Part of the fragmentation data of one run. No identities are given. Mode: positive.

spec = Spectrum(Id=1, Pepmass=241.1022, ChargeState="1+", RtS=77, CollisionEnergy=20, masses=[40.9607, 44.0137, 61.0385, 62.9800, 68.0491, 84.0433, 111.0741, 125.1596, 129.0637, 129.8455, 156.0573, 180.9823, 182.0548, 204.0141], heights=[100, 71, 89, 70, 50, 67, 97, 16, 55, 12, 62, 45, 43, 25])

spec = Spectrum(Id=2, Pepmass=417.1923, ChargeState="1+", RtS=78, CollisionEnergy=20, masses=[55.0542, 108.0435, 110.0702, 156.0982, 168.0825, 203.1189, 207.1109, 220.1029, 234.9711, 239.1239, 302.0759, 333.1548, 346.1588, 364.1620], heights=[52, 42, 62, 54, 51, 44, 71, 51, 46, 48, 42, 100, 44, 53])

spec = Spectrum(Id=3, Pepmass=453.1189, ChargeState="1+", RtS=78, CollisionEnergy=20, masses=[44.0494, 114.0636, 121.0258, 123.0328, 136.0450, 158.9027, 225.1164, 244.0196, 274.0919, 275.0897, 303.9525, 318.9943, 320.9653, 335.0928], heights=[15, 100, 10, 7, 9, 6, 7, 9, 8, 7, 8, 8, 11, 24])

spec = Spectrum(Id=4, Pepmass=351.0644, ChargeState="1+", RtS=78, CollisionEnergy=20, masses=[46.9851, 61.0392, 194.9634, 197.9652, 203.0473, 203.1477, 229.1178, 232.0123, 232.9825, 236.0609, 237.0273, 239.0115, 249.0090, 351.0645], heights=[96, 83, 87, 31, 94, 70, 100, 61, 63, 83, 35, 81, 69, 72])

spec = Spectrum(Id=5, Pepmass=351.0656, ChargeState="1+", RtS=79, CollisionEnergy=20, masses=[40.9621, 48.0775, 113.0069, 114.0654, 137.0495, 161.0143, 176.9528, 187.0554, 201.0324, 215.0419, 233.0841, 238.9922, 334.0281, 351.0648], heights=[79, 14, 59, 74, 76, 70, 68, 100, 58, 65, 74, 21, 45, 92])

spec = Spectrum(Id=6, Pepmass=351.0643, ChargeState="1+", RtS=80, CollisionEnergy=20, masses=[45.0325, 56.9641, 112.0485, 114.0706, 130.0483, 174.0728, 183.0779, 187.0562, 187.9442, 195.0251, 215.0513, 219.0483, 251.0963, 351.0685], heights=[62, 72, 72, 85, 74, 58, 74, 91, 62, 60, 57, 62, 66, 100])

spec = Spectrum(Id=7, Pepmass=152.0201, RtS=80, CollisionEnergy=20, masses=[41.8830, 56.0475, 59.0701, 71.0109, 72.2316, 73.0648, 95.2772], heights=[14, 58, 14, 100, 14, 14, 14])

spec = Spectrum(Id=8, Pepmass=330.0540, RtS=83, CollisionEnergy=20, masses=[57.0347, 57.0412, 61.0291, 61.0396, 73.0278, 114.0638, 116.9903, 154.0981, 176.0331, 184.0281, 199.0871, 211.1058, 252.0805, 297.0248], heights=[48, 26, 43, 47, 100, 26, 23, 88, 28, 30, 24, 25, 24, 31])

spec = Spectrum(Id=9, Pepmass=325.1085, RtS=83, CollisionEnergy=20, masses=[40.9612, 45.0322, 55.9345, 58.9930, 85.0278, 89.0572, 109.0260, 112.9893, 118.9990, 128.0325, 183.1013, 230.0463, 233.9896, 253.0459], heights=[57, 88, 82, 100, 72, 72, 88, 47, 54, 78, 79, 62, 62, 53])

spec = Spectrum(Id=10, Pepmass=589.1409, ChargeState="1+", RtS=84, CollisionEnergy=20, masses=[60.0803, 110.0578, 126.9695, 142.9351, 182.8936, 189.0707, 202.9597, 238.0696, 251.0956, 274.0872, 275.0931, 364.0536, 571.1357, 589.1366], heights=[57, 56, 58, 53, 57, 59, 68, 53, 84, 100, 56, 82, 65, 68])

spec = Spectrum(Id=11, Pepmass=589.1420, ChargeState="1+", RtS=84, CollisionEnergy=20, masses=[130.0475, 148.0746, 166.0874, 190.1267, 217.1191, 229.1180, 238.0720, 274.0895, 289.0452, 294.8295, 364.0590, 535.1113, 573.1349, 589.1398], heights=[71, 45, 41, 45, 54, 64, 47, 66, 42, 41, 68, 72, 46, 100])

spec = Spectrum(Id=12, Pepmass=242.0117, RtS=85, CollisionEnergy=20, masses=[41.0388, 42.0325, 44.0495, 44.9790, 56.0489, 61.0371, 61.0447, 68.0482, 74.0046, 78.9668, 86.0591, 111.0710, 134.9558, 224.9852], heights=[25, 17, 47, 100, 27, 15, 17, 23, 23, 44, 21, 13, 17, 22])

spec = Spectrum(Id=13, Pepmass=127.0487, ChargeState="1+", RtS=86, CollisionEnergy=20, masses=[54.0337, 65.0449, 81.0439, 109.0985], heights=[34, 36, 100, 7])

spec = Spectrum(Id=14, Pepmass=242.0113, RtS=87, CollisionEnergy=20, masses=[41.0381, 44.9789, 45.0325, 56.0486, 61.0394, 70.0603, 73.0245, 74.0051, 78.9664, 86.0595, 90.9652, 120.0098, 150.9973, 152.9645], heights=[32, 100, 16, 14, 16, 18, 16, 23, 41, 12, 15, 51, 11, 19])

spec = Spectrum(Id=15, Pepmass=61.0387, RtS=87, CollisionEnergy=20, masses=[46.9335], heights=[100])

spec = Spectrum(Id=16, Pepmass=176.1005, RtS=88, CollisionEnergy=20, masses=[41.0372, 43.0167, 43.0299, 43.0539, 44.0481, 57.0820, 60.0550, 68.9982, 70.0639, 71.0483, 71.1161, 72.0511, 130.0946, 130.1035], heights=[23, 46, 50, 14, 16, 14, 65, 16, 27, 100, 7, 10, 11, 13])

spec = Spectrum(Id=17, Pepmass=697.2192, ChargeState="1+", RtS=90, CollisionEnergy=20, masses=[166.0467, 204.0831, 236.0613, 260.9792, 305.0799, 314.0817, 341.0662, 379.0015, 406.1267, 406.1542, 407.1301, 469.0118, 515.1896, 697.2145], heights=[8, 7, 10, 8, 13, 11, 8, 9, 100, 12, 26, 10, 8, 63])

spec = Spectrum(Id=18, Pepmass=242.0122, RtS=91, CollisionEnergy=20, masses=[44.9790, 46.9946, 55.0184, 58.9940, 73.0285, 74.0043, 78.9657, 80.9622, 90.9661, 120.0108, 134.9549, 136.9504, 152.0577, 224.0996], heights=[100, 17, 23, 15, 23, 18, 82, 17, 18, 18, 16, 15, 14, 24])

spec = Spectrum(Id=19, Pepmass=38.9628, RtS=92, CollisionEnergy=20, masses=[61.6020, 66.2444, 78.5320, 94.0447, 99.8724, 128.6447, 144.2664, 172.7481, 179.5397, 190.3758, 192.0885, 214.6139, 222.3147, 261.0788], heights=[100, 100, 100, 100, 100, 100, 100, 100, 100, 100, 100, 100, 100, 100])

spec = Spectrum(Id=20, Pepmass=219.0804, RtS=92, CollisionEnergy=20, masses=[45.0324, 54.9038, 56.0484, 56.9439, 60.5090, 68.0568, 71.0717, 72.0436, 78.3037, 127.7174, 128.0722, 144.1002, 172.1332, 219.0810], heights=[100, 13, 73, 53, 13, 67, 83, 76, 13, 41, 17, 60, 40, 54])

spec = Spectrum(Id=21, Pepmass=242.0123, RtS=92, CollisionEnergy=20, masses=[43.0170, 44.0587, 44.9790, 45.9815, 45.9871, 46.9944, 47.9906, 56.0485, 74.0046, 74.9892, 78.9664, 90.9669, 120.0099, 152.9677], heights=[13, 10, 100, 10, 12, 18, 15, 14, 39, 10, 44, 20, 28, 28])

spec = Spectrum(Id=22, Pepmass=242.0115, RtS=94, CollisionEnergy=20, masses=[43.0165, 43.0537, 44.9792, 45.9866, 46.9949, 58.0360, 61.0258, 74.0046, 74.0233, 74.0324, 78.9659, 90.9655, 120.0092, 134.9546], heights=[13, 11, 100, 11, 37, 13, 12, 68, 11, 11, 63, 14, 20, 24])

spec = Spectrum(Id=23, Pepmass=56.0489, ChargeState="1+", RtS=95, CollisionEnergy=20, masses=[44.4121], heights=[100])

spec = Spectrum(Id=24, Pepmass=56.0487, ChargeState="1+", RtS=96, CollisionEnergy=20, masses=[46.2555], heights=[100])

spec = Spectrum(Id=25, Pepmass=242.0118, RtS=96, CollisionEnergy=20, masses=[43.0186, 44.9791, 45.0321, 46.9939, 47.9886, 55.0164, 73.0266, 74.0059, 78.9652, 110.0690, 118.9764, 120.0087, 124.9694, 142.0303], heights=[20, 100, 13, 24, 17, 20, 20, 52, 28, 14, 16, 23, 15, 18])

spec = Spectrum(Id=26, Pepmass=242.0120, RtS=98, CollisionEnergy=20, masses=[44.0494, 44.9792, 46.9950, 47.9887, 55.0165, 56.0481, 61.0392, 73.0277, 74.0044, 78.9652, 90.9654, 120.0104, 124.9722, 152.9652], heights=[22, 100, 21, 15, 22, 17, 12, 45, 57, 55, 20, 30, 17, 46])

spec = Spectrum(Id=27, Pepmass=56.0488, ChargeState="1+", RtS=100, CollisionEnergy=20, masses=[52.8847], heights=[100])

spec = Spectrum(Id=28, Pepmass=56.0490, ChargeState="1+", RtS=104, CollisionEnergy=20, masses=[53.3291, 56.0490], heights=[11, 100])

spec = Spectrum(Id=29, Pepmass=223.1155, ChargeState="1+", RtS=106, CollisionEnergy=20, masses=[80.9077, 103.0597, 115.0415, 163.0770, 166.0790, 178.0961, 180.2311, 186.0290, 191.8229], heights=[14, 52, 77, 14, 71, 100, 14, 14, 14])

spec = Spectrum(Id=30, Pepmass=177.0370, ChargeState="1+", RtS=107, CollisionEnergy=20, masses=[47.9033, 69.0338, 74.9877, 84.0794, 113.8409, 147.0894, 147.8679, 148.9555], heights=[19, 100, 19, 92, 19, 88, 19, 19])

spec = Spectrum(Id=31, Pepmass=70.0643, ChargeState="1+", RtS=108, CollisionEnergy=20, masses=[41.0411, 42.1785, 43.0541, 44.0493, 51.0964, 53.0356, 53.3233, 59.4185, 59.8554, 70.0640], heights=[54, 8, 100, 22, 8, 9, 8, 8, 8, 55])

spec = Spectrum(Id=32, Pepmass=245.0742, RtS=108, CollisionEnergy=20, masses=[43.0178, 44.0496, 54.0333, 55.0169, 56.0486, 57.0328, 65.0385, 82.0277, 125.0322, 126.0532, 163.0470, 179.0425, 191.0418, 209.0535], heights=[46, 73, 43, 100, 54, 37, 44, 37, 44, 46, 47, 50, 63, 40])

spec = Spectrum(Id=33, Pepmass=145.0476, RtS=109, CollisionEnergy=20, masses=[42.0340, 43.0175, 43.0391, 44.0481, 56.0478, 57.0331, 58.0640, 59.0747, 62.0310, 67.0539, 70.0375, 70.0654, 85.0274, 98.0953], heights=[26, 100, 11, 9, 9, 10, 21, 7, 6, 13, 8, 7, 41, 21])

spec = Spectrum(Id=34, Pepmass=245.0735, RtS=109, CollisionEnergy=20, masses=[41.0386, 42.0338, 43.0171, 44.0492, 54.0334, 55.0168, 65.0377, 115.0479, 125.0333, 148.0375, 155.0431, 163.0479, 167.0432, 191.0419], heights=[38, 51, 51, 37, 74, 68, 40, 40, 98, 100, 64, 55, 67, 47])

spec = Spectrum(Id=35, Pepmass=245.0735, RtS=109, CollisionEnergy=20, masses=[42.0332, 43.0175, 44.0489, 54.0335, 55.0167, 56.0485, 68.0495, 82.0275, 125.0331, 155.0441, 163.0481, 167.0436, 191.0421, 209.0537], heights=[33, 54, 65, 51, 100, 40, 44, 64, 88, 82, 45, 61, 90, 36])

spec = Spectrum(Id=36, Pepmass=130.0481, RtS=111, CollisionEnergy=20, masses=[40.9709, 41.0586, 44.0118, 44.1600, 49.9435, 53.0013, 56.0499, 56.3952, 60.0426, 60.8506, 64.9220, 66.6429, 70.9588, 84.0435], heights=[6, 7, 18, 4, 4, 25, 100, 4, 23, 4, 4, 4, 7, 24])

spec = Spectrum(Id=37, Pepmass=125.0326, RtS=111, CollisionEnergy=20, masses=[41.0381, 44.0528, 49.9169, 53.0014, 54.0331, 55.0160, 55.0369, 56.1782, 61.2251, 66.1511, 68.0495, 70.0127, 90.3833, 109.0754], heights=[47, 66, 8, 49, 100, 83, 50, 8, 8, 8, 11, 8, 8, 42])

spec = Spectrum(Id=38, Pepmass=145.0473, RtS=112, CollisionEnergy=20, masses=[42.0328, 43.0178, 44.0499, 57.0412, 58.0645, 58.9931, 59.0618, 60.0426, 67.0554, 85.0267, 85.0840, 86.0974, 98.0975, 130.0782], heights=[50, 100, 46, 37, 32, 34, 40, 58, 30, 97, 21, 21, 34, 19])

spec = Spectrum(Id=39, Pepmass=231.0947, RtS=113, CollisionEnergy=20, masses=[46.0290, 56.0492, 56.0547, 60.0441, 70.0639, 97.0251, 110.0234, 116.0693, 126.0919, 140.9013, 171.0746, 212.0547, 213.0811, 214.1534], heights=[52, 36, 54, 39, 100, 35, 43, 54, 36, 39, 79, 44, 34, 36])

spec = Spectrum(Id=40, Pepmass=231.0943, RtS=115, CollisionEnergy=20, masses=[46.0283, 60.0438, 70.0256, 70.0640, 84.0801, 88.0479, 89.0347, 89.0419, 116.0705, 126.0905, 128.0695, 171.0746, 185.0887, 196.0580], heights=[44, 28, 17, 100, 31, 22, 18, 18, 56, 23, 21, 76, 20, 48])

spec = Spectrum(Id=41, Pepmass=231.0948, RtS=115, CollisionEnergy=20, masses=[42.0370, 43.0173, 43.0546, 46.0289, 54.0410, 55.0180, 55.0540, 70.0642, 71.0316, 88.0383, 171.0729, 172.0797, 194.1111, 196.0606], heights=[17, 24, 36, 12, 16, 13, 14, 100, 14, 64, 20, 13, 16, 14])

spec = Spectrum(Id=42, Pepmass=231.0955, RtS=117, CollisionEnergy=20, masses=[43.0174, 46.0294, 57.0548, 58.0645, 60.0799, 66.0334, 70.0274, 70.0646, 84.0808, 88.0376, 117.0765, 134.8864, 173.0949, 196.0585], heights=[37, 25, 10, 10, 19, 11, 10, 100, 11, 11, 11, 9, 9, 9])

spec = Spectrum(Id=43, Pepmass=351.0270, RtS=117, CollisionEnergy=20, masses=[42.0337, 56.0469, 58.0655, 60.0807, 85.0273, 120.0092, 135.0290, 142.0305, 171.0644, 176.0629, 186.0203, 187.0225, 188.0338, 246.0761], heights=[29, 31, 20, 19, 26, 22, 16, 41, 100, 19, 47, 17, 25, 19])

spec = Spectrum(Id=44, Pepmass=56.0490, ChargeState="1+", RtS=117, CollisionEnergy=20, masses=[56.0522], heights=[100])

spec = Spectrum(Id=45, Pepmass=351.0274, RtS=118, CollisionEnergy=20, masses=[41.0388, 44.0495, 57.0342, 60.0799, 85.0276, 142.0850, 151.9379, 154.0463, 177.0846, 186.0203, 214.8581, 231.0415, 243.0326, 288.1180], heights=[29, 30, 26, 64, 80, 48, 26, 39, 30, 100, 27, 31, 26, 31])

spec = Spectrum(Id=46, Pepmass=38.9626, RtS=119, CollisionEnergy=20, masses=[53.6809, 59.0797, 68.9724, 78.9476, 98.0836, 108.3692, 119.5727, 125.4278, 132.2782, 154.8440, 176.0232, 176.2026, 181.5163, 208.3241], heights=[100, 100, 100, 100, 100, 100, 100, 100, 100, 100, 100, 100, 100, 100])

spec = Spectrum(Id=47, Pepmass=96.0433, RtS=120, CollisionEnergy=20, masses=[43.9941, 48.6809, 50.0155, 50.9796, 53.0129, 68.0486, 71.7568], heights=[15, 15, 61, 15, 68, 100, 15])

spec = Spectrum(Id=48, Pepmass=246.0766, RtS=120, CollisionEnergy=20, masses=[43.0173, 54.0330, 55.0172, 65.0378, 68.0475, 80.0491, 82.0269, 125.0328, 148.0368, 155.0429, 163.0489, 167.0432, 191.0432, 209.0530], heights=[54, 41, 100, 37, 26, 25, 36, 63, 33, 57, 45, 34, 85, 44])

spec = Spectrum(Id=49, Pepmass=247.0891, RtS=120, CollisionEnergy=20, masses=[42.0326, 54.0320, 55.0170, 56.0478, 57.0332, 58.0642, 69.0336, 70.0641, 73.0268, 79.0381, 83.0326, 155.0434, 156.0454, 192.0481], heights=[73, 42, 100, 47, 100, 31, 35, 32, 59, 28, 33, 54, 38, 41])

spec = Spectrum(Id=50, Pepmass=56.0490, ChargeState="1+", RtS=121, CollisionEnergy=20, masses=[55.9326, 56.0485], heights=[55, 100])

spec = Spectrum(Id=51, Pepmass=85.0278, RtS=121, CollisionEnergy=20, masses=[40.7023, 41.0378, 45.9801, 53.0012, 55.7643, 56.0507, 57.0326, 57.0547, 62.0543, 68.8446, 69.0572, 69.0833, 77.2254, 85.0262], heights=[13, 51, 13, 100, 13, 48, 25, 92, 13, 13, 85, 65, 13, 34])

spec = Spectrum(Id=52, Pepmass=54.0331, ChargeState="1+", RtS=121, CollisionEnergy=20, masses=[53.0025, 53.9969], heights=[100, 72])

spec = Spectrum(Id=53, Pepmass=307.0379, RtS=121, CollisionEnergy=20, masses=[40.1339, 43.0536, 44.0485, 53.0003, 58.9949, 76.0205, 84.0811, 122.0260, 130.0461, 162.0231, 198.1102, 263.0782, 278.1376, 289.1117], heights=[52, 85, 54, 88, 100, 72, 55, 89, 85, 92, 72, 48, 54, 51])

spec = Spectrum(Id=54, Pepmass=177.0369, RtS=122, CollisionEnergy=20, masses=[43.0196, 45.0334, 49.8015, 54.0417, 56.9633, 68.8055, 70.0652, 70.2009, 90.2787, 91.9078, 101.8550, 124.3037], heights=[73, 100, 14, 61, 50, 14, 73, 14, 14, 14, 14, 14])

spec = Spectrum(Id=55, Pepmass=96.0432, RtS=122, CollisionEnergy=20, masses=[48.2957, 52.5446, 52.7202, 53.0038, 58.2227, 61.9330, 64.3231, 67.4666, 78.0330, 86.3370, 87.2081, 89.6198], heights=[13, 13, 13, 61, 13, 13, 13, 13, 100, 13, 13, 13])

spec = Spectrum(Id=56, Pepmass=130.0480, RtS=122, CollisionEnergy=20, masses=[41.0380, 42.0325, 42.4627, 47.3220, 51.9289, 56.0482, 56.7238, 57.0177, 59.3022, 64.7853, 65.0374, 76.6409, 115.2758], heights=[41, 100, 15, 15, 15, 27, 15, 15, 15, 15, 75, 15, 15])

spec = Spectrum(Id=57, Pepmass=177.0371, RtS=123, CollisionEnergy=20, masses=[40.0186, 41.3335, 47.6599, 51.0220, 66.6365, 71.0491, 72.6570, 77.2143, 82.5174, 87.1142, 89.4771, 89.5767, 130.0645, 134.0462], heights=[60, 10, 10, 37, 10, 100, 10, 10, 10, 10, 10, 10, 72, 55])

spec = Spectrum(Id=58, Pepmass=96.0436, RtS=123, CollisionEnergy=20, masses=[42.0328, 46.9421, 51.0223, 96.0447], heights=[100, 8, 50, 38])

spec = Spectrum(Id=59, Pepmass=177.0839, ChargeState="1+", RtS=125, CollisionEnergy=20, masses=[53.0370, 54.0383, 70.0101, 71.0489, 71.9285, 74.0232, 94.1300, 96.9537, 107.0170, 132.0777, 132.9569, 151.0494], heights=[42, 31, 12, 100, 47, 44, 12, 12, 12, 62, 12, 45])

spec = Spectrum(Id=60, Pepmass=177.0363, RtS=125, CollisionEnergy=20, masses=[41.0372, 57.0319, 60.9903, 66.4890, 69.8747, 71.0128, 73.4954, 73.6868, 78.3232, 78.7996, 88.0378, 94.0904, 116.8352, 120.6303], heights=[65, 88, 81, 16, 16, 100, 16, 16, 16, 16, 79, 16, 16, 16])

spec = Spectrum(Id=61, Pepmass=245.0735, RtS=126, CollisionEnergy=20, masses=[41.0380, 43.0178, 44.0488, 53.0379, 54.0332, 55.0176, 70.0645, 82.0271, 125.0337, 155.0437, 163.0478, 167.0436, 191.0433, 209.0533], heights=[36, 39, 43, 36, 99, 75, 35, 36, 100, 51, 47, 51, 51, 36])

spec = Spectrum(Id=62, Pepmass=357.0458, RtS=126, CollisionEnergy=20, masses=[44.0490, 53.0381, 53.0491, 69.0337, 70.0640, 81.0690, 91.0361, 114.0646, 141.0167, 142.0835, 177.0841, 197.0915, 215.1387, 231.0960], heights=[25, 10, 10, 20, 36, 12, 10, 100, 18, 23, 15, 10, 11, 11])

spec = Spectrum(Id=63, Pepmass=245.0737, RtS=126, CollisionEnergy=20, masses=[53.0380, 54.0334, 55.0171, 56.0499, 65.0373, 68.0500, 70.0651, 82.0276, 125.0329, 155.0439, 163.0484, 167.0424, 179.0436, 191.0433], heights=[36, 100, 92, 28, 28, 36, 35, 36, 83, 99, 41, 72, 30, 40])

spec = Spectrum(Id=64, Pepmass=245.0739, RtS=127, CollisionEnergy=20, masses=[43.0175, 53.0374, 54.0335, 55.0178, 58.0645, 68.0489, 70.0640, 125.0337, 148.0381, 155.0422, 163.0478, 167.0435, 179.0437, 191.0434], heights=[35, 24, 48, 100, 42, 25, 65, 56, 26, 61, 31, 51, 22, 52])

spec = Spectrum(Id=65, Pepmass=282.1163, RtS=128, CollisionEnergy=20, masses=[109.0485, 133.0490, 150.0758, 151.0790], heights=[4, 6, 100, 10])

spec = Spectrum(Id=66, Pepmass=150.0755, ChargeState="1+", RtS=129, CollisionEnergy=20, masses=[57.0448, 60.0404, 107.0206, 111.1404, 133.0479, 148.0590, 148.1203, 150.0743], heights=[31, 8, 60, 8, 54, 19, 8, 100])

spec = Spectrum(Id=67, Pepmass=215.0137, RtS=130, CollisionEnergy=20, masses=[42.0330, 44.0490, 54.0376, 57.0568, 58.0641, 60.0795, 70.0639, 72.0802, 84.0790], heights=[15, 7, 3, 3, 3, 3, 6, 100, 4])

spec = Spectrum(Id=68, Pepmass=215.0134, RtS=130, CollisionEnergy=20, masses=[41.0376, 42.0332, 43.0173, 44.0492, 72.0800, 73.0832], heights=[3, 11, 3, 9, 100, 6])

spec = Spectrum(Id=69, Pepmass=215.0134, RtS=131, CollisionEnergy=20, masses=[42.0338, 44.0491, 56.0491, 60.0796, 71.0680, 72.0801, 73.0828], heights=[4, 11, 7, 6, 4, 100, 5])

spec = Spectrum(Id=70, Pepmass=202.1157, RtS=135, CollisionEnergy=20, masses=[41.0379, 43.0548, 44.0490, 45.0355, 46.0645, 53.1674, 55.0283, 57.0687, 62.0593, 70.0644, 71.0592, 160.0592, 184.1067, 186.0159], heights=[56, 20, 59, 13, 100, 20, 15, 35, 35, 99, 59, 24, 14, 14])

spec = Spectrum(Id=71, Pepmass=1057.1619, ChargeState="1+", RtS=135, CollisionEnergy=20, masses=[169.0336, 170.0356, 337.0600, 338.0620, 361.0582, 505.0867, 506.0894, 529.0857, 673.1130], heights=[100, 3, 39, 6, 10, 25, 6, 8, 9])

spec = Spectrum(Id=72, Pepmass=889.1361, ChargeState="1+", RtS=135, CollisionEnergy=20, masses=[169.0343, 337.0599, 361.0587, 505.0850, 506.0903, 673.1142], heights=[100, 20, 13, 6, 3, 4])

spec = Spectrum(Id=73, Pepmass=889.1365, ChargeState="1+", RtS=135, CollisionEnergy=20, masses=[169.0334, 170.0384, 337.0591, 338.0609, 361.0567, 362.0590, 505.0845, 529.0864], heights=[100, 4, 18, 5, 14, 3, 9, 3])

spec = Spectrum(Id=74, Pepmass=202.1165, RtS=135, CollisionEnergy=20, masses=[41.0380, 43.0185, 43.0293, 43.0536, 44.0486, 46.0650, 55.0573, 59.0688, 62.0590, 70.0647, 71.0597, 85.0276, 88.0730, 132.0645], heights=[49, 12, 13, 8, 22, 100, 8, 8, 27, 51, 53, 13, 10, 9])

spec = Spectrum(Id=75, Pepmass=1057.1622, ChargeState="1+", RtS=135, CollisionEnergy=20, masses=[169.0337, 170.0383, 337.0607, 338.0635, 361.0583, 505.0874, 506.0885, 529.0847, 673.1115], heights=[100, 5, 59, 7, 12, 29, 6, 11, 9])

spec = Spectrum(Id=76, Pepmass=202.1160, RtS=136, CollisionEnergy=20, masses=[41.0389, 44.0499, 45.0330, 46.0649, 57.0688, 58.0638, 62.0592, 68.0482, 70.0644, 71.0479, 71.0596, 102.0905, 157.1057, 186.0711], heights=[19, 16, 10, 81, 18, 9, 31, 10, 50, 17, 100, 7, 8, 7])

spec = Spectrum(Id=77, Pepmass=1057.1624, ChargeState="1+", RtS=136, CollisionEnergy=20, masses=[169.0335, 170.0367, 337.0597, 338.0635, 361.0586, 362.0631, 505.0866, 506.0890, 529.0862, 673.1098], heights=[100, 5, 49, 6, 15, 4, 33, 6, 8, 6])

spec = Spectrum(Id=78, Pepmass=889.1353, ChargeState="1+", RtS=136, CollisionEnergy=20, masses=[169.0337, 170.0360, 337.0594, 361.0586, 505.0845, 529.0859, 673.1125, 721.1098], heights=[100, 6, 24, 11, 4, 4, 4, 3])

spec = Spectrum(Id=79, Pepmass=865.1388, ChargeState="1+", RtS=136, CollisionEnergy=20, masses=[130.0495, 141.0391, 145.9708, 168.9709, 169.0354, 210.0604, 291.0939, 337.0598, 385.0142, 470.1164, 505.0867, 673.1122, 674.1172, 865.1517], heights=[43, 26, 18, 7, 100, 30, 20, 14, 22, 11, 17, 10, 15, 17])

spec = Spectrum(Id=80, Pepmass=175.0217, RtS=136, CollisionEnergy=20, masses=[43.0175, 43.4268, 44.9996, 53.1295, 55.0536, 61.3333, 66.4980, 68.9979, 69.9993, 73.9028, 82.9420, 86.0262, 86.2231, 91.7752], heights=[100, 5, 23, 5, 5, 5, 5, 53, 21, 5, 5, 5, 5, 5])

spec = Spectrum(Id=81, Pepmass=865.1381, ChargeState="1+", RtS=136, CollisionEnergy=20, masses=[169.0324, 170.0380, 192.0971, 193.0304, 199.0762, 210.0585, 252.0463, 278.0833, 337.0491, 338.0677, 361.0565, 447.1671, 809.1429, 831.2841], heights=[100, 39, 11, 7, 16, 19, 14, 11, 19, 8, 7, 8, 8, 7])

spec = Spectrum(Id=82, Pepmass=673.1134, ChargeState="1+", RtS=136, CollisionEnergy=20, masses=[152.0078, 166.0715, 169.0335, 170.0348, 171.0398, 337.0593, 337.0770, 338.0673, 457.1432, 668.2849], heights=[6, 4, 100, 9, 4, 21, 3, 10, 3, 4])

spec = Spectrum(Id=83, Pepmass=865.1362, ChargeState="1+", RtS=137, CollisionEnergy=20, masses=[130.0487, 141.0381, 152.0061, 169.0336, 210.0578, 322.0745, 337.0603, 408.0656, 505.0802, 546.1023, 631.1447, 673.0156, 783.1750, 846.7724], heights=[28, 21, 14, 100, 30, 8, 9, 23, 21, 25, 10, 15, 7, 21])

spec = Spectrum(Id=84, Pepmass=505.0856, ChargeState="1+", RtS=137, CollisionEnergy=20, masses=[141.0388, 141.0600, 152.0059, 169.0341, 284.2661, 313.0634, 337.0576, 337.0806, 338.0565, 487.1112], heights=[10, 5, 7, 100, 4, 4, 5, 3, 6, 3])

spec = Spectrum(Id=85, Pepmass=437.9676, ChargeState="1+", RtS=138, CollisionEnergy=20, masses=[43.0191, 55.9332, 70.9564, 72.9350, 122.0242, 131.9660, 141.9320, 155.9512, 169.0335, 173.9586, 199.0025, 226.9629, 244.9695, 245.0735], heights=[80, 100, 50, 77, 47, 41, 61, 52, 84, 46, 39, 42, 43, 64])

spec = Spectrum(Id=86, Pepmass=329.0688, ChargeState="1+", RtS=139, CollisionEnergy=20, masses=[45.0552, 110.0344, 119.0324, 120.0356, 136.0725, 137.0442, 138.0452, 154.0817, 162.0771, 194.0785, 206.0077, 222.9520, 238.0795, 312.0869], heights=[7, 5, 11, 5, 13, 100, 5, 6, 5, 5, 4, 5, 5, 4])

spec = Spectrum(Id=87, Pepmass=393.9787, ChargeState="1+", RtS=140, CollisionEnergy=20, masses=[43.0195, 55.9346, 60.0416, 71.9276, 72.9347, 130.0502, 143.9546, 150.0030, 160.0466, 164.9464, 173.9588, 187.9375, 220.0943, 267.0984], heights=[59, 64, 100, 64, 35, 34, 41, 57, 70, 53, 48, 41, 44, 42])

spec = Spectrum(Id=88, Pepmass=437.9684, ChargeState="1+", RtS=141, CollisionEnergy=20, masses=[46.0280, 55.9334, 84.0435, 86.9573, 99.0042, 117.9318, 145.9632, 161.9573, 173.9600, 187.9396, 201.9537, 213.9905, 245.0741, 347.9712], heights=[71, 92, 36, 42, 47, 37, 42, 42, 73, 57, 37, 40, 100, 40])

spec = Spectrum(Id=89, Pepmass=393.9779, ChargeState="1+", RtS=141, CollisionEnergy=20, masses=[45.9141, 55.9329, 83.0681, 89.9384, 106.0599, 132.9550, 137.0436, 155.9491, 161.9590, 161.9973, 204.0292, 217.9844, 228.1174, 258.0953], heights=[16, 33, 100, 76, 16, 66, 81, 76, 60, 86, 74, 59, 72, 91])

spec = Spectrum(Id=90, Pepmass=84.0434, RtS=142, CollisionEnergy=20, masses=[41.0394, 42.0429, 44.0588, 51.7004, 51.7094, 54.4482, 56.0480, 56.7060, 56.9645, 57.0473, 62.8492, 65.0383, 67.3388], heights=[52, 20, 4, 4, 4, 4, 100, 5, 20, 33, 4, 23, 4])

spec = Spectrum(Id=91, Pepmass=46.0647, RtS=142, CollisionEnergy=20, masses=[43.2612], heights=[100])

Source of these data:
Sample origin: Homo sapiens
MS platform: Bruker TIMS tof MS
Material: urine
Extract: FASP filtrate
Run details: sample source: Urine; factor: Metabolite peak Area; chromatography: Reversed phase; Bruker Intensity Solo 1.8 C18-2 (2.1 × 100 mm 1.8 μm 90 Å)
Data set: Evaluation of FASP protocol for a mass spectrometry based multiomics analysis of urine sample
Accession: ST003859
